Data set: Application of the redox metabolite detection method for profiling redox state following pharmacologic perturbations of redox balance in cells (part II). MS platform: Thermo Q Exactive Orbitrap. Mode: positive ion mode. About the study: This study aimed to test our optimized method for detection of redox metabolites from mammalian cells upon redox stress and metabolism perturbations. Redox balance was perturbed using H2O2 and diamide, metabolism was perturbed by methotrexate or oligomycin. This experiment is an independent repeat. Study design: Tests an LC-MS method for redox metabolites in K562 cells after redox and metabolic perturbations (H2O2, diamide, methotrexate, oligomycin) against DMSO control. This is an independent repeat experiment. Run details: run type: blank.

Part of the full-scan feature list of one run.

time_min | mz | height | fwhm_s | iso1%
3.55 | 193.158 | 4.1e4 | 9 | -
3.55 | 224.044 | 4.1e4 | 24 | -
3.55 | 213.159 | 4.0e4 | 11 | -
3.55 | 612.180 | 3.8e4 | 24 | -
3.55 | 533.386 | 3.7e4 | 9 | -
3.55 | 290.268 | 3.7e4 | 33 | -
3.55 | 126.066 | 3.7e4 | 20 | -
3.55 | 376.059 | 3.5e4 | 9 | -
3.55 | 233.174 | 3.3e4 | 13 | -
3.55 | 202.921 | 3.1e4 | 26 | -
3.59 | 150.127 | 4.4e4 | 9 | -
3.59 | 98.984 | 3.7e4 | 22 | -
3.59 | 89.107 | 3.5e4 | 9 | -
3.59 | 132.065 | 3.5e4 | 13 | -
3.59 | 141.983 | 2.9e4 | 9 | -
3.63 | 74.100 | 4.0e4 | 11 | -
3.63 | 91.054 | 3.8e4 | 15 | -
3.63 | 136.112 | 3.5e4 | 11 | -
3.63 | 186.185 | 3.4e4 | 11 | -
3.66 | 200.164 | 4.3e4 | 9 | -
3.66 | 125.096 | 3.5e4 | 9 | -
3.66 | 212.024 | 3.4e4 | 13 | -
3.66 | 127.086 | 3.3e4 | 11 | -
3.66 | 158.137 | 3.3e4 | 11 | -
3.66 | 153.127 | 3.0e4 | 9 | -
3.66 | 115.095 | 3.0e4 | 20 | -
3.70 | 212.084 | 3.6e4 | 15 | -
3.70 | 111.055 | 3.3e4 | 11 | -
3.70 | 458.346 | 3.3e4 | 9 | -
3.70 | 183.138 | 3.2e4 | 17 | -
3.70 | 124.082 | 3.1e4 | 17 | -
3.70 | 101.060 | 2.9e4 | 11 | -
3.70 | 468.298 | 2.8e4 | 9 | -
3.70 | 308.206 | 2.2e4 | 13 | -
3.74 | 256.263 | 3.5e4 | 50 | -
3.74 | 432.237 | 3.5e4 | 9 | -
3.74 | 128.082 | 3.3e4 | 9 | -
3.74 | 252.025 | 3.2e4 | 57 | -
3.77 | 740.636 | 3.2e4 | 11 | -
3.77 | 184.001 | 3.1e4 | 13 | -
3.77 | 166.097 | 3.0e4 | 15 | -
3.81 | 322.294 | 3.2e4 | 13 | -
3.81 | 710.589 | 2.8e4 | 15 | -
3.85 | 384.402 | 4.2e4 | 24 | -
3.85 | 371.028 | 4.2e4 | 22 | -
3.85 | 217.107 | 3.8e4 | 26 | -
3.85 | 198.149 | 3.8e4 | 11 | -
3.85 | 304.175 | 3.6e4 | 46 | -
3.85 | 126.102 | 3.5e4 | 26 | -
3.85 | 236.072 | 3.5e4 | 15 | -
3.85 | 533.386 | 3.4e4 | 11 | -
3.85 | 108.055 | 3.3e4 | 15 | -
3.85 | 472.362 | 3.2e4 | 15 | -
3.85 | 105.954 | 3.1e4 | 15 | -
3.85 | 294.227 | 3.0e4 | 26 | -
3.85 | 306.180 | 2.9e4 | 9 | -
3.85 | 126.091 | 2.9e4 | 9 | -
3.85 | 482.272 | 2.5e4 | 15 | -
3.85 | 195.185 | 2.5e4 | 11 | -
3.88 | 478.388 | 4.4e4 | 20 | -
3.88 | 388.253 | 3.9e4 | 15 | -
3.88 | 223.063 | 3.7e4 | 15 | -
3.88 | 126.066 | 3.1e4 | 15 | -
3.88 | 411.178 | 2.5e4 | 9 | -
3.92 | 177.054 | 4.3e4 | 31 | -
3.92 | 158.173 | 4.3e4 | 15 | -
3.92 | 197.153 | 3.8e4 | 35 | -
3.92 | 306.299 | 3.7e4 | 52 | -
3.92 | 685.201 | 3.4e4 | 9 | -
3.92 | 207.174 | 3.3e4 | 24 | -
3.92 | 145.985 | 3.2e4 | 11 | -
3.92 | 621.438 | 3.2e4 | 17 | -
3.92 | 215.157 | 3.2e4 | 28 | -
3.92 | 550.217 | 3.1e4 | 11 | -
3.96 | 186.149 | 4.3e4 | 46 | -
3.96 | 229.199 | 4.1e4 | 61 | -
3.96 | 125.096 | 4.0e4 | 44 | -
3.96 | 332.279 | 3.9e4 | 9 | -
3.96 | 213.123 | 2.7e4 | 9 | -
3.99 | 345.886 | 4.3e4 | 17 | -
3.99 | 171.099 | 4.1e4 | 20 | -
3.99 | 170.117 | 3.9e4 | 17 | -
3.99 | 170.129 | 3.2e4 | 15 | -
3.99 | 150.128 | 2.7e4 | 9 | -
4.03 | 140.126 | 4.3e4 | 46 | -
4.03 | 87.092 | 4.1e4 | 44 | -
4.03 | 492.453 | 4.1e4 | 35 | -
4.03 | 183.101 | 4.0e4 | 24 | -
4.03 | 117.138 | 3.9e4 | 11 | -
4.03 | 136.112 | 3.6e4 | 13 | -
4.03 | 198.185 | 3.4e4 | 17 | -
4.03 | 468.388 | 3.4e4 | 9 | -
4.03 | 153.050 | 3.3e4 | 13 | -
4.03 | 612.180 | 2.9e4 | 13 | -
4.03 | 158.986 | 2.7e4 | 11 | -
4.03 | 213.094 | 2.5e4 | 9 | -
4.06 | 149.060 | 4.3e4 | 92 | -
4.06 | 166.097 | 4.3e4 | 24 | -
4.06 | 429.320 | 3.9e4 | 28 | -
4.06 | 122.071 | 3.8e4 | 22 | -
4.06 | 126.128 | 3.6e4 | 17 | -
4.06 | 166.107 | 3.5e4 | 22 | -
4.06 | 180.102 | 3.4e4 | 35 | -
4.06 | 424.362 | 3.1e4 | 28 | -
4.06 | 195.138 | 3.0e4 | 13 | -
4.06 | 131.118 | 3.0e4 | 9 | -
4.06 | 194.154 | 3.0e4 | 24 | -
4.10 | 159.157 | 3.9e4 | 11 | -
4.10 | 186.008 | 3.9e4 | 37 | -
4.10 | 287.221 | 3.8e4 | 42 | -
4.10 | 153.127 | 3.6e4 | 13 | -
4.10 | 101.060 | 3.5e4 | 17 | -
4.10 | 577.413 | 3.4e4 | 11 | -
4.10 | 116.053 | 3.4e4 | 11 | -
4.10 | 113.060 | 2.7e4 | 11 | -
4.10 | 115.075 | 2.7e4 | 9 | -
4.14 | 710.590 | 3.0e4 | 9 | -
4.17 | 215.076 | 3.7e4 | 31 | -
4.17 | 278.202 | 3.5e4 | 17 | -
4.17 | 151.086 | 3.5e4 | 13 | -
4.17 | 224.044 | 3.3e4 | 11 | -
4.17 | 168.977 | 3.1e4 | 9 | -
4.17 | 416.372 | 3.1e4 | 13 | -
4.21 | 149.013 | 4.2e4 | 15 | -
4.21 | 388.253 | 3.9e4 | 33 | -
4.21 | 256.263 | 3.2e4 | 11 | -
4.21 | 127.075 | 2.9e4 | 13 | -
4.21 | 708.485 | 2.8e4 | 11 | -
4.25 | 198.112 | 4.1e4 | 81 | -
4.25 | 127.086 | 4.1e4 | 37 | -
4.25 | 118.122 | 4.1e4 | 26 | -
4.25 | 233.174 | 3.5e4 | 9 | -
4.25 | 472.362 | 2.7e4 | 9 | -
4.28 | 73.065 | 3.7e4 | 22 | -
4.28 | 145.985 | 3.3e4 | 9 | -
4.28 | 236.222 | 3.2e4 | 24 | -
4.28 | 191.128 | 2.8e4 | 11 | -
4.32 | 513.356 | 3.9e4 | 24 | -
4.32 | 306.299 | 3.8e4 | 15 | -
4.32 | 252.025 | 3.3e4 | 31 | -
4.32 | 160.133 | 2.9e4 | 9 | -
4.36 | 360.310 | 4.3e4 | 52 | -
4.36 | 340.283 | 3.8e4 | 9 | -
4.36 | 304.175 | 3.3e4 | 11 | -
4.36 | 157.097 | 3.1e4 | 11 | -
4.39 | 458.347 | 4.3e4 | 11 | -
4.39 | 161.107 | 4.3e4 | 42 | -
4.39 | 202.921 | 3.5e4 | 22 | -
4.39 | 168.977 | 3.5e4 | 9 | -
4.39 | 89.107 | 3.4e4 | 13 | -
4.39 | 294.227 | 3.3e4 | 13 | -
4.39 | 279.231 | 2.8e4 | 9 | -
4.39 | 489.360 | 2.6e4 | 9 | -
4.43 | 262.180 | 4.2e4 | 15 | -
4.43 | 478.388 | 3.7e4 | 20 | -
4.43 | 126.102 | 3.5e4 | 15 | -
4.43 | 280.162 | 3.0e4 | 11 | -
4.43 | 515.412 | 3.0e4 | 26 | -
4.43 | 169.086 | 2.6e4 | 11 | -
4.43 | 684.574 | 2.5e4 | 11 | -
4.46 | 371.028 | 4.3e4 | 50 | -
4.46 | 177.054 | 3.9e4 | 13 | -
4.46 | 533.386 | 3.8e4 | 15 | -
4.46 | 151.086 | 3.5e4 | 17 | -
4.46 | 153.050 | 3.5e4 | 13 | -
4.46 | 186.149 | 3.5e4 | 26 | -
4.46 | 345.886 | 3.3e4 | 13 | -
4.46 | 183.017 | 2.8e4 | 13 | -
4.50 | 330.263 | 4.3e4 | 24 | -
4.50 | 214.099 | 4.2e4 | 24 | -
4.50 | 257.151 | 4.2e4 | 20 | -
4.50 | 400.305 | 4.1e4 | 22 | -
4.50 | 122.071 | 3.9e4 | 35 | -
4.50 | 125.107 | 3.7e4 | 13 | -
4.50 | 708.484 | 3.6e4 | 24 | -
4.50 | 183.138 | 3.4e4 | 15 | -
4.50 | 105.954 | 3.2e4 | 11 | -
4.50 | 224.164 | 3.0e4 | 13 | -
4.50 | 74.113 | 2.9e4 | 11 | -
4.54 | 492.453 | 3.9e4 | 46 | -
4.54 | 240.084 | 3.6e4 | 46 | -
4.54 | 278.202 | 3.5e4 | 9 | -
4.54 | 153.127 | 3.3e4 | 13 | -
4.54 | 197.153 | 3.3e4 | 37 | -
4.54 | 107.070 | 2.8e4 | 9 | -
4.54 | 213.123 | 2.6e4 | 9 | -
4.54 | 416.214 | 2.4e4 | 9 | -
4.57 | 170.129 | 4.1e4 | 33 | -
4.57 | 621.438 | 4.0e4 | 17 | -
4.57 | 634.450 | 3.7e4 | 15 | -
4.57 | 207.174 | 3.4e4 | 35 | -
4.57 | 166.107 | 3.2e4 | 20 | -
4.57 | 127.075 | 3.1e4 | 9 | -
4.57 | 217.107 | 2.9e4 | 11 | -
4.57 | 157.122 | 2.6e4 | 9 | -
4.61 | 101.060 | 4.1e4 | 24 | -
4.61 | 710.589 | 3.1e4 | 11 | -
4.61 | 314.146 | 3.0e4 | 9 | -
4.61 | 336.310 | 2.8e4 | 11 | -
4.61 | 186.008 | 2.6e4 | 11 | -
4.65 | 159.157 | 3.6e4 | 15 | -
4.65 | 183.017 | 3.1e4 | 11 | -
4.65 | 233.174 | 3.0e4 | 9 | -
4.68 | 424.362 | 4.0e4 | 31 | -
4.68 | 154.097 | 3.5e4 | 11 | -
4.68 | 126.128 | 2.6e4 | 9 | -
4.72 | 213.159 | 4.1e4 | 85 | -
4.72 | 257.151 | 4.1e4 | 9 | -
4.72 | 211.180 | 4.0e4 | 42 | -
4.72 | 150.027 | 4.0e4 | 20 | -
4.72 | 117.138 | 3.8e4 | 22 | -
4.72 | 180.102 | 3.8e4 | 20 | -
4.72 | 215.076 | 3.4e4 | 46 | -
4.72 | 87.092 | 3.3e4 | 17 | -
4.72 | 126.102 | 3.3e4 | 13 | -
4.72 | 178.035 | 3.3e4 | 11 | -
4.72 | 128.070 | 3.1e4 | 11 | -
4.72 | 280.104 | 3.1e4 | 13 | -
4.72 | 162.929 | 3.0e4 | 9 | -
4.72 | 345.886 | 2.8e4 | 11 | -
4.72 | 380.336 | 2.6e4 | 11 | -
4.72 | 126.091 | 2.3e4 | 13 | -
4.76 | 237.169 | 3.9e4 | 11 | -
4.76 | 376.059 | 3.9e4 | 13 | -
4.76 | 140.126 | 3.4e4 | 9 | -
4.76 | 249.205 | 3.2e4 | 15 | -
4.76 | 238.059 | 3.0e4 | 9 | -
4.76 | 250.891 | 2.9e4 | 9 | -
4.76 | 468.388 | 2.7e4 | 11 | -
4.76 | 209.165 | 2.7e4 | 9 | -
4.76 | 107.070 | 2.5e4 | 11 | -
4.79 | 196.126 | 3.7e4 | 70 | -
4.79 | 410.185 | 3.6e4 | 72 | -
4.79 | 168.977 | 3.2e4 | 15 | -
4.79 | 458.346 | 3.2e4 | 17 | -
4.79 | 344.315 | 3.1e4 | 33 | -
4.79 | 206.066 | 2.7e4 | 11 | -
4.79 | 193.170 | 2.7e4 | 11 | -
4.79 | 223.169 | 2.6e4 | 9 | -
4.79 | 213.185 | 2.4e4 | 9 | -
4.83 | 360.310 | 3.7e4 | 13 | -
4.83 | 340.284 | 3.6e4 | 22 | -
4.83 | 185.153 | 3.0e4 | 11 | -
4.83 | 118.122 | 2.9e4 | 11 | -
4.83 | 171.185 | 2.8e4 | 24 | -
4.87 | 710.590 | 3.2e4 | 13 | -
4.87 | 294.227 | 2.9e4 | 11 | -
4.90 | 91.054 | 3.4e4 | 20 | -
4.90 | 183.101 | 3.3e4 | 9 | -
4.90 | 336.104 | 2.7e4 | 11 | -
4.94 | 166.097 | 4.2e4 | 48 | -
4.94 | 252.025 | 3.9e4 | 26 | -
4.94 | 257.151 | 3.6e4 | 11 | -
4.94 | 183.138 | 3.3e4 | 17 | -
4.94 | 151.975 | 3.2e4 | 11 | -
4.94 | 113.060 | 2.7e4 | 11 | -
4.94 | 447.395 | 2.4e4 | 9 | -
4.94 | 314.179 | 2.2e4 | 9 | -
4.97 | 446.347 | 4.2e4 | 11 | -
4.97 | 166.107 | 4.1e4 | 17 | -
4.97 | 400.305 | 4.1e4 | 24 | -
4.97 | 215.223 | 3.8e4 | 17 | -
4.97 | 416.372 | 3.7e4 | 37 | -
4.97 | 136.087 | 3.2e4 | 9 | -
4.97 | 137.096 | 3.1e4 | 9 | -
4.97 | 185.117 | 3.1e4 | 15 | -
4.97 | 123.080 | 3.0e4 | 11 | -
4.97 | 441.270 | 2.9e4 | 9 | -
4.97 | 308.206 | 2.8e4 | 7 | -
4.97 | 223.063 | 2.6e4 | 26 | -
5.01 | 399.394 | 3.9e4 | 33 | -
5.01 | 117.138 | 3.9e4 | 15 | -
5.01 | 131.118 | 3.7e4 | 11 | -
5.01 | 162.929 | 3.6e4 | 20 | -
5.01 | 150.128 | 3.2e4 | 9 | -
5.01 | 198.149 | 3.0e4 | 24 | -
5.01 | 198.185 | 2.7e4 | 9 | -
5.01 | 124.112 | 2.7e4 | 9 | -
5.05 | 180.102 | 3.7e4 | 22 | -
5.05 | 203.223 | 3.4e4 | 9 | -
5.05 | 236.072 | 3.2e4 | 13 | -
5.05 | 101.107 | 2.8e4 | 24 | -
5.05 | 195.088 | 2.8e4 | 9 | -
5.08 | 139.018 | 4.0e4 | 22 | -
5.08 | 306.299 | 3.9e4 | 28 | -
5.08 | 242.222 | 3.9e4 | 11 | -
5.08 | 262.143 | 3.9e4 | 15 | -
5.08 | 89.107 | 3.8e4 | 9 | -
5.08 | 128.070 | 3.6e4 | 13 | -
5.08 | 588.500 | 3.6e4 | 13 | -
5.08 | 141.051 | 3.5e4 | 13 | -
5.08 | 330.263 | 3.3e4 | 22 | -
5.08 | 186.149 | 3.2e4 | 44 | -
5.08 | 297.242 | 3.2e4 | 26 | -
5.08 | 121.966 | 3.1e4 | 20 | -
5.08 | 213.094 | 2.9e4 | 15 | -
5.12 | 103.131 | 3.8e4 | 33 | -
5.12 | 151.086 | 3.5e4 | 26 | -
5.12 | 153.050 | 3.1e4 | 15 | -
5.12 | 376.059 | 3.0e4 | 11 | -
5.12 | 238.059 | 2.8e4 | 17 | -
5.16 | 201.159 | 3.9e4 | 28 | -
5.16 | 322.294 | 3.7e4 | 37 | -
5.16 | 139.106 | 3.2e4 | 42 | -
5.16 | 152.118 | 3.2e4 | 24 | -
5.16 | 161.107 | 3.1e4 | 9 | -
5.16 | 316.187 | 3.0e4 | 9 | -
5.16 | 758.218 | 3.0e4 | 15 | -
5.16 | 612.180 | 2.8e4 | 15 | -
5.16 | 126.128 | 2.6e4 | 9 | -
5.19 | 127.075 | 3.8e4 | 9 | -
5.19 | 149.013 | 3.8e4 | 15 | -
5.19 | 168.977 | 3.7e4 | 26 | -
5.19 | 332.279 | 3.7e4 | 39 | -
5.19 | 371.029 | 3.4e4 | 9 | -
5.19 | 228.207 | 3.2e4 | 11 | -
5.19 | 360.310 | 3.1e4 | 9 | -
5.19 | 590.425 | 3.0e4 | 9 | -
5.19 | 185.153 | 2.8e4 | 13 | -
5.23 | 170.129 | 3.8e4 | 15 | -
5.23 | 196.126 | 3.8e4 | 13 | -
5.23 | 340.284 | 3.6e4 | 15 | -
5.23 | 122.006 | 3.4e4 | 13 | -
5.23 | 244.118 | 2.8e4 | 11 | -
5.23 | 105.954 | 2.6e4 | 9 | -
5.27 | 229.199 | 4.1e4 | 59 | -
5.27 | 177.148 | 4.0e4 | 31 | -
5.27 | 213.159 | 3.5e4 | 13 | -
5.27 | 416.373 | 3.5e4 | 11 | -
5.27 | 198.149 | 3.4e4 | 13 | -
5.27 | 214.253 | 3.1e4 | 26 | -
5.27 | 156.102 | 2.8e4 | 15 | -
5.27 | 341.269 | 2.7e4 | 11 | -
5.30 | 304.175 | 3.3e4 | 42 | -
5.30 | 147.162 | 3.0e4 | 11 | -
5.30 | 708.485 | 2.7e4 | 11 | -
5.34 | 127.086 | 4.2e4 | 57 | -
5.34 | 212.164 | 4.2e4 | 20 | -
5.34 | 286.212 | 4.0e4 | 17 | -
5.34 | 126.091 | 3.3e4 | 9 | -
5.34 | 118.122 | 2.9e4 | 9 | -
5.38 | 91.054 | 3.7e4 | 13 | -
5.38 | 376.059 | 3.2e4 | 11 | -
5.41 | 492.453 | 4.3e4 | 11 | -
5.41 | 256.058 | 4.2e4 | 26 | -
5.41 | 561.472 | 3.8e4 | 39 | -
5.41 | 478.388 | 3.8e4 | 9 | -
5.41 | 247.226 | 3.4e4 | 9 | -
5.41 | 445.119 | 2.9e4 | 9 | -
5.41 | 213.094 | 2.6e4 | 11 | -
5.45 | 289.273 | 4.1e4 | 77 | -
5.45 | 150.026 | 3.5e4 | 39 | -
5.45 | 217.107 | 3.4e4 | 33 | -
5.45 | 183.101 | 3.3e4 | 11 | -
5.45 | 294.227 | 2.8e4 | 28 | -
5.45 | 550.216 | 2.7e4 | 13 | -
5.45 | 154.097 | 2.6e4 | 9 | -
5.45 | 116.070 | 2.5e4 | 9 | -
5.49 | 275.090 | 3.5e4 | 13 | -
5.49 | 371.028 | 3.3e4 | 24 | -
5.49 | 297.242 | 3.1e4 | 13 | -
5.49 | 209.164 | 2.9e4 | 15 | -
5.49 | 125.107 | 2.7e4 | 9 | -
5.49 | 314.146 | 2.5e4 | 9 | -
5.52 | 89.107 | 3.7e4 | 26 | -
5.52 | 215.076 | 3.5e4 | 15 | -
5.52 | 736.540 | 3.3e4 | 13 | -
5.52 | 185.117 | 3.1e4 | 26 | -
5.52 | 344.315 | 2.9e4 | 11 | -
5.56 | 197.153 | 3.3e4 | 31 | -
5.56 | 400.305 | 3.3e4 | 20 | -
5.56 | 113.060 | 2.8e4 | 26 | -
5.59 | 207.174 | 3.7e4 | 68 | -
5.59 | 478.388 | 3.4e4 | 17 | -
5.59 | 306.299 | 3.1e4 | 9 | -
5.59 | 166.097 | 2.9e4 | 11 | -
5.59 | 100.024 | 2.8e4 | 20 | -
5.63 | 180.102 | 3.8e4 | 17 | -
5.63 | 446.347 | 3.7e4 | 24 | -
5.63 | 236.072 | 3.6e4 | 24 | -
5.63 | 191.128 | 3.3e4 | 13 | -
5.63 | 157.122 | 3.1e4 | 20 | -
5.63 | 292.907 | 3.1e4 | 22 | -
5.63 | 332.184 | 2.5e4 | 9 | -
5.63 | 109.101 | 2.5e4 | 11 | -
5.63 | 168.138 | 2.3e4 | 11 | -
5.67 | 177.148 | 4.2e4 | 42 | -
5.67 | 360.310 | 3.2e4 | 15 | -
5.67 | 122.071 | 3.1e4 | 9 | -
5.70 | 211.180 | 4.1e4 | 9 | -
5.70 | 126.066 | 3.3e4 | 9 | -
5.70 | 456.306 | 3.1e4 | 9 | -
5.70 | 105.954 | 2.5e4 | 9 | -
5.70 | 458.346 | 2.4e4 | 13 | -
5.70 | 225.123 | 2.4e4 | 9 | -
5.74 | 139.018 | 4.3e4 | 31 | -
5.74 | 344.315 | 3.8e4 | 15 | -
5.74 | 186.149 | 3.5e4 | 20 | -
5.74 | 388.253 | 3.4e4 | 9 | -
5.74 | 145.985 | 3.3e4 | 46 | -
